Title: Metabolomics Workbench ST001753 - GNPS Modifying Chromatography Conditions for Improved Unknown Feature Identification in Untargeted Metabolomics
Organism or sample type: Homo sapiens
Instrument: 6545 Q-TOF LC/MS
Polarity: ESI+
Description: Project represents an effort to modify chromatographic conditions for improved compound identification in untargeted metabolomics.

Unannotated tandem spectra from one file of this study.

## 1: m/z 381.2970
	381.2945,"1000"
	319.8557,"344"
	64.9759,"195"
	201.8656,"132"
	121.0971,"121"
	177.0481,"101"
	350.9903,"94"
	250.9351,"92"
	242.9070,"85"
	73.0370,"83"
	321.1492,"74"
	317.9163,"72"
	92.0641,"67"
	365.2899,"50"
	349.1875,"47"
	351.0101,"39"
	319.9453,"12"

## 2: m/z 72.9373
	72.9373,"1000"
	55.9348,"270"
	44.0502,"244"
	42.0337,"171"
	45.0335,"125"
	45.0536,"104"
	43.0177,"84"
	41.0379,"43"
	44.9949,"43"
	58.8943,"25"
	56.2557,"21"
	55.9651,"7"

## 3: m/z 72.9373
	72.9369,"1000"
	55.9339,"718"
	45.0345,"704"
	55.0551,"186"
	42.9988,"41"
	43.1548,"25"
	55.9678,"20"

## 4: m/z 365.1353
	365.1333,"1000"
	307.1462,"191"
	243.0961,"180"
	155.1427,"156"
	123.0811,"153"
	90.9728,"146"
	126.0508,"116"
	276.8798,"101"
	203.0460,"98"
	71.0865,"94"
	185.0417,"64"
	333.1940,"57"
	317.9440,"41"
	250.8777,"39"
	274.7966,"33"
	233.1854,"31"
	293.1687,"30"
	159.1183,"15"

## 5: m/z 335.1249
	335.1241,"1000"
	64.9774,"242"
	226.8941,"227"
	129.0365,"182"
	226.1553,"116"
	153.0656,"105"
	267.0941,"103"
	267.1199,"91"
	219.1717,"69"
	303.2270,"48"
	289.1750,"45"
	284.8376,"31"
	156.0010,"28"
	277.1328,"22"
	47.0676,"21"
	226.9494,"16"
	129.0739,"7"
	65.0028,"7"

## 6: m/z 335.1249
	335.1247,"1000"
	219.1694,"167"
	258.9945,"116"
	218.9189,"92"
	289.9336,"91"
	178.0289,"72"
	267.0501,"71"
	303.1619,"38"
	303.2257,"30"

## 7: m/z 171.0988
	98.9624,"1000"
	51.9386,"701"
	94.9733,"419"
	68.9351,"372"
	97.9380,"277"
	43.0546,"207"
	109.9700,"123"
	51.9590,"59"
	140.8973,"58"
	97.8720,"42"

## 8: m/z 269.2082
	269.2066,"1000"
	152.1042,"617"
	43.0544,"602"
	90.9756,"430"
	149.0578,"371"
	59.0467,"327"
	61.0384,"302"
	162.8626,"212"
	182.1684,"195"
	240.0582,"186"
	107.0830,"69"
	57.0682,"62"
	178.8791,"43"
	152.1541,"23"

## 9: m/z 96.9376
	55.9461,"1000"
	56.0517,"523"
	68.9817,"385"
	62.9845,"365"
	53.0379,"274"
	95.0220,"265"
	55.0188,"245"
	82.0521,"150"
	55.0403,"113"
	55.9704,"44"
	95.0508,"32"

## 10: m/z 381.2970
	381.2942,"1000"
	46.0653,"277"
	90.9765,"250"
	288.7999,"131"
	46.0294,"125"
	73.0658,"106"
	83.0866,"98"
	287.0049,"91"
	338.3748,"87"
	349.1627,"78"
	81.0685,"73"
	276.0342,"53"
	323.1748,"50"
	209.1160,"41"
	252.1021,"41"
	349.2328,"38"
	272.1021,"34"
	305.2015,"33"
	350.2013,"32"
	121.0635,"23"
	325.1303,"21"
	334.9418,"20"
	312.9383,"19"
	306.8115,"16"

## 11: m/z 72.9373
	72.9367,"1000"
	55.9343,"922"
	44.0501,"818"
	45.0339,"680"
	44.0132,"219"
	44.9969,"149"
	42.0335,"116"
	58.0635,"103"
	43.0332,"97"
	56.0377,"40"
	44.0910,"35"
	44.0758,"26"

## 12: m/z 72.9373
	72.9375,"1000"
	55.9347,"907"
	43.0178,"839"
	45.0343,"708"
	58.0233,"257"
	41.0382,"179"
	44.0144,"145"
	44.9972,"138"
	44.0496,"70"
	45.4453,"51"

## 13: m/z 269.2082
	269.2083,"1000"
	93.0703,"323"
	196.1676,"223"
	226.2461,"221"
	193.0173,"99"
	113.1281,"76"
	252.9528,"29"
	93.1132,"11"

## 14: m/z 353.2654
	58.0729,"1000"
	80.9477,"749"
	279.1226,"528"
	248.9486,"422"
	307.1757,"311"
	158.9603,"275"
	185.1279,"235"
	180.1439,"202"
	321.2091,"164"
	277.8047,"156"
	90.9759,"83"
	247.1352,"83"
	309.2746,"63"
	323.3864,"31"

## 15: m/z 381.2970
	381.2962,"1000"
	69.0686,"267"
	349.1888,"193"
	167.1078,"167"
	109.1022,"136"
	214.0939,"125"
	274.8046,"52"
	283.8533,"50"
	90.9727,"48"
	100.9822,"33"
	167.1488,"8"

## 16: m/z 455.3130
	455.3124,"1000"
	315.1533,"145"
	64.9775,"88"
	409.7906,"54"
	364.7865,"43"
	318.7861,"43"
	329.8898,"38"
	319.7987,"34"
	273.7967,"30"
	381.7836,"24"
	240.2248,"20"
	289.7902,"17"
	320.3517,"17"
	329.1747,"15"
	267.0430,"15"
	329.9161,"14"
	425.2593,"13"
	316.1512,"12"
	65.0000,"9"
	46.0654,"8"
	320.7870,"8"
	409.1923,"5"

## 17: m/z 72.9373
	72.9374,"1000"
	55.9345,"812"
	45.0339,"635"
	44.0498,"269"
	45.0534,"198"
	43.0551,"156"
	57.0578,"81"
	57.3874,"34"
	55.0188,"33"
	55.9634,"24"

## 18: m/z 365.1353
	365.1357,"1000"
	291.2599,"153"
	90.9776,"137"
	196.9757,"100"
	229.0086,"93"
	345.1747,"83"
	333.1989,"70"
	265.8899,"68"
	246.0653,"63"
	163.0759,"50"
	243.2977,"31"
	332.9510,"29"
	297.2925,"23"
	345.2160,"12"
	91.0174,"10"
	291.3377,"7"

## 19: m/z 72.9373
	55.9349,"1000"
	72.9368,"762"
	45.0343,"479"
	44.0499,"227"
	70.0642,"140"
	45.0158,"107"
	42.0322,"80"
	45.2300,"50"
	41.0378,"49"
	43.3299,"32"
	43.0183,"20"

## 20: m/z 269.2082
	269.2098,"1000"
	45.0345,"937"
	111.1175,"294"
	83.0247,"95"
	73.0397,"40"

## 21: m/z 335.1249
	335.1223,"1000"
	46.0649,"234"
	258.9915,"222"
	153.0517,"123"
	214.8511,"53"
	175.1452,"43"
	303.2327,"39"
	232.8830,"20"
	247.8575,"10"

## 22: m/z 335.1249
	335.1232,"1000"
	88.9778,"265"
	163.1096,"118"
	262.1158,"106"
	303.2311,"104"
	303.1430,"99"
	184.8903,"89"
	318.1477,"89"
	168.8852,"83"
	213.2065,"39"
	246.8622,"23"
	331.0603,"23"
	258.9797,"18"
	247.1665,"11"
	262.1616,"8"
	163.1449,"5"

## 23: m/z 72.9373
	72.9369,"1000"
	55.9353,"980"
	45.0345,"279"
	56.0205,"160"
	45.0475,"147"
	44.0492,"95"
	44.2540,"40"
	56.0361,"20"

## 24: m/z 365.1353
	365.1342,"1000"
	229.9044,"115"
	235.0494,"113"
	240.2298,"81"
	332.9580,"71"
	333.1657,"61"
	275.7856,"57"
	163.1095,"54"
	232.0155,"51"
	328.1544,"47"
	288.7799,"46"
	228.8961,"44"
	333.2018,"33"
	273.2575,"31"
	131.0855,"27"
	329.2447,"26"
	71.0828,"21"
	307.2614,"18"
	90.9788,"18"
	307.9690,"17"
	262.2179,"16"
	205.1876,"14"
	318.9227,"12"
	235.0946,"11"
	181.0956,"6"

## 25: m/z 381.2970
	381.2970,"1000"
	261.1059,"197"
	322.8512,"195"
	193.0852,"155"
	321.2940,"124"
	220.1340,"106"
	334.9995,"97"
	135.1123,"91"
	90.9758,"79"
	89.0611,"79"
	321.1581,"61"
	333.0488,"45"
	225.7820,"34"
	147.0802,"27"
	245.0948,"23"
	140.8930,"23"
	349.2328,"20"
	322.9068,"18"
	261.1546,"8"

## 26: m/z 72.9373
	72.9371,"1000"
	44.0504,"645"
	55.9347,"572"
	45.0341,"351"
	70.0654,"129"
	43.0191,"124"
	56.0497,"73"
	42.0761,"55"
	41.0388,"46"
	57.5875,"44"

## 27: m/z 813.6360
	813.6343,"1000"
	573.3110,"56"
	226.9474,"33"
	745.0313,"18"
	608.8693,"18"
	533.3923,"15"
	495.9685,"11"
	662.8118,"10"
	342.2964,"5"

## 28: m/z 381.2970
	381.2953,"1000"
	349.0634,"469"
	246.8022,"315"
	55.0527,"294"
	265.2470,"270"
	351.1793,"248"
	90.9759,"236"
	313.1178,"204"
	317.3199,"168"
	285.2527,"165"
	363.0464,"141"
	317.1660,"131"
	335.2383,"115"
	291.1535,"109"
	147.1870,"63"

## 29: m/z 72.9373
	72.9374,"1000"
	45.0342,"572"
	55.9340,"525"
	44.0501,"224"
	43.0176,"167"
	41.0384,"101"
	43.0428,"71"
	44.0128,"67"
	56.0489,"63"
	43.0537,"45"
	44.1147,"24"

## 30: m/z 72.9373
	55.9348,"1000"
	72.9373,"811"
	45.0333,"250"
	46.0646,"163"
	43.0168,"135"
	44.0126,"68"
	56.0509,"52"
	58.0412,"28"

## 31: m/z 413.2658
	413.2661,"1000"
	301.1402,"437"
	189.0129,"190"
	367.8039,"180"
	90.9772,"128"
	101.1132,"117"
	86.0952,"110"
	175.0723,"71"
	323.8040,"67"
	271.9025,"65"
	293.8339,"58"
	164.9260,"57"
	172.0053,"57"
	126.0757,"52"
	324.9648,"52"
	337.8250,"48"
	351.8005,"38"
	277.8053,"31"
	184.0694,"25"
	267.1620,"25"
	339.8335,"23"
	353.8293,"19"
	365.1635,"13"
	318.7846,"12"
	276.9393,"11"
	86.1205,"9"
	301.2076,"9"

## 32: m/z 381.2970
	381.2925,"1000"
	335.1768,"305"
	231.1665,"200"
	229.0797,"150"
	148.0848,"146"
	61.0370,"137"
	203.8729,"123"
	349.1895,"95"
	69.0712,"82"
	349.0507,"70"
	83.0837,"57"
	278.2044,"55"
	98.1024,"52"
	264.1823,"33"
	132.0836,"28"
	148.1202,"9"

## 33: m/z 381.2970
	381.2958,"1000"
	100.1092,"286"
	194.0838,"213"
	349.0804,"112"
	289.1609,"96"
	215.0646,"90"
	251.2366,"87"
	193.0758,"77"
	251.0959,"70"
	107.0865,"69"
	151.0250,"56"
	269.2241,"55"
	312.9193,"46"
	194.1496,"14"
	313.1377,"9"

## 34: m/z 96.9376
	55.9454,"1000"
	69.0427,"161"
	55.0540,"62"
	68.9815,"20"

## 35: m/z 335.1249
	335.1255,"1000"
	267.0554,"175"
	149.0958,"140"
	79.0524,"111"
	289.1718,"73"
	230.8453,"72"
	126.0264,"65"
	89.0561,"30"
	109.1028,"23"
	163.9133,"17"
	289.2045,"13"
	126.0503,"5"

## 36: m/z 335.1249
	335.1238,"1000"
	228.9810,"236"
	303.1903,"236"
	45.0345,"218"
	90.9742,"200"
	228.9048,"97"
	258.9904,"78"
	228.7982,"70"
	181.1087,"62"
	57.0672,"32"
	277.1777,"19"
	303.2564,"18"
	317.8665,"16"
	45.0699,"5"

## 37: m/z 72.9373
	72.9371,"1000"
	55.9350,"610"
	45.0344,"405"
	44.0488,"308"
	43.0181,"250"
	42.0333,"129"
	71.0732,"93"
	45.0524,"91"
	44.0144,"73"

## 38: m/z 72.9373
	72.9373,"1000"
	55.9349,"729"
	45.0329,"461"
	41.0387,"298"
	71.0688,"161"
	57.0569,"150"
	44.0482,"136"
	43.0173,"58"
	45.0547,"50"
	56.0502,"42"
	45.1666,"28"
	56.2412,"22"

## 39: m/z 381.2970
	381.2963,"1000"
	176.9212,"243"
	158.9633,"177"
	349.0458,"155"
	261.0304,"103"
	64.9775,"80"
	341.2016,"74"
	197.0587,"67"
	85.0652,"52"
	293.1396,"52"
	290.8021,"34"
	335.2346,"31"
	184.0762,"19"

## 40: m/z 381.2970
	381.2957,"1000"
	64.9779,"704"
	237.1406,"480"
	187.1068,"457"
	321.1680,"446"
	75.0437,"444"
	353.7089,"399"
	101.1153,"338"
	350.1951,"330"
	140.0685,"231"
	210.1861,"221"
	349.9089,"151"
	128.9474,"116"
	291.1179,"111"
	241.1581,"90"
	169.0416,"78"

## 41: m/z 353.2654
	57.0703,"1000"
	353.2669,"734"
	285.8015,"684"
	325.2141,"587"
	127.0753,"517"
	136.1216,"461"
	121.1028,"421"
	90.9778,"406"
	64.9768,"384"
	60.0790,"332"
	142.1628,"328"
	91.9807,"263"
	310.3477,"250"
	117.0886,"186"
	276.1653,"178"
	72.0791,"152"
	158.9608,"99"
	309.2709,"94"
	287.0324,"91"
	309.1636,"83"
	259.2358,"81"
	127.1063,"50"
	285.8663,"48"
	191.0609,"44"
	181.0811,"37"
	121.1360,"21"

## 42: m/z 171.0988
	97.9349,"1000"
	69.9416,"786"
	59.0297,"617"
	139.9657,"617"
	151.0151,"602"
	82.9494,"507"
	92.9655,"424"
	97.0429,"414"
	94.9759,"313"
	52.9477,"286"
	57.0709,"268"
	53.9492,"91"
	97.0619,"62"
	97.9696,"27"
	140.0069,"25"

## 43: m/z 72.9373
	45.0344,"1000"
	72.9369,"777"
	55.9344,"535"
	45.0523,"147"
	44.0496,"86"
	44.0126,"80"
	46.0646,"77"
	43.0008,"42"
	43.0169,"28"
	44.2251,"23"

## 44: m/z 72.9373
	72.9370,"1000"
	45.0345,"837"
	55.9344,"622"
	42.0345,"74"
	57.0563,"64"
	44.0129,"54"
	45.0614,"49"
	45.2341,"30"
	43.3160,"21"

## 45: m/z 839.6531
	839.6541,"1000"
	469.2029,"39"
	388.8568,"34"
	566.8897,"33"
	64.9761,"30"
	569.0203,"29"
	579.5366,"19"
	635.6901,"15"
	720.2680,"13"
	655.5479,"10"
	781.5031,"9"
	635.8400,"9"
	430.8959,"9"
	431.8745,"8"
	411.7883,"8"
	526.9205,"6"

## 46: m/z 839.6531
	839.6508,"1000"
	348.2211,"28"
	567.8790,"12"
	635.9290,"11"
	770.9879,"10"
	311.9334,"10"
	567.8055,"8"
	294.9337,"8"
	432.9321,"7"
	642.7072,"7"
	790.4167,"6"
	705.6355,"6"

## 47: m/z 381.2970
	381.2937,"1000"
	189.9373,"326"
	275.1508,"274"
	291.1837,"214"
	90.9760,"209"
	176.9202,"202"
	253.1048,"157"
	88.1090,"147"
	336.2910,"96"
	298.0644,"92"
	341.1375,"86"
	100.1035,"71"
	307.0664,"68"
	83.0467,"57"
	117.9585,"53"
	267.1122,"49"
	179.0466,"41"
	119.0890,"38"
	348.8944,"13"
	176.9628,"12"
	256.2332,"9"
	189.9963,"9"

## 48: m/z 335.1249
	335.1255,"1000"
	149.1345,"245"
	157.0809,"203"
	287.2773,"183"
	81.0704,"160"
	258.9962,"151"
	215.7863,"118"
	46.0639,"30"
	149.1677,"19"
	259.0625,"6"

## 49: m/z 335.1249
	335.1269,"1000"
	258.9966,"294"
	317.1501,"229"
	303.1503,"148"
	141.0509,"126"
	303.2232,"118"
	90.9753,"113"
	91.0569,"80"
	75.0412,"70"
	228.8814,"38"
	289.0009,"29"
	317.2281,"15"
	247.1461,"12"
	259.0565,"11"

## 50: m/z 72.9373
	45.0334,"1000"
	55.9350,"838"
	72.9370,"513"
	44.0477,"66"
	41.0396,"25"

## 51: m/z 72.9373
	55.9343,"1000"
	44.0503,"956"
	72.9361,"782"
	45.0341,"503"
	42.0338,"359"
	41.0378,"134"
	70.0640,"129"
	44.9967,"116"
	56.0484,"101"
	43.0172,"83"
	45.0545,"55"
	71.0687,"46"
	44.2834,"35"
	44.0123,"25"
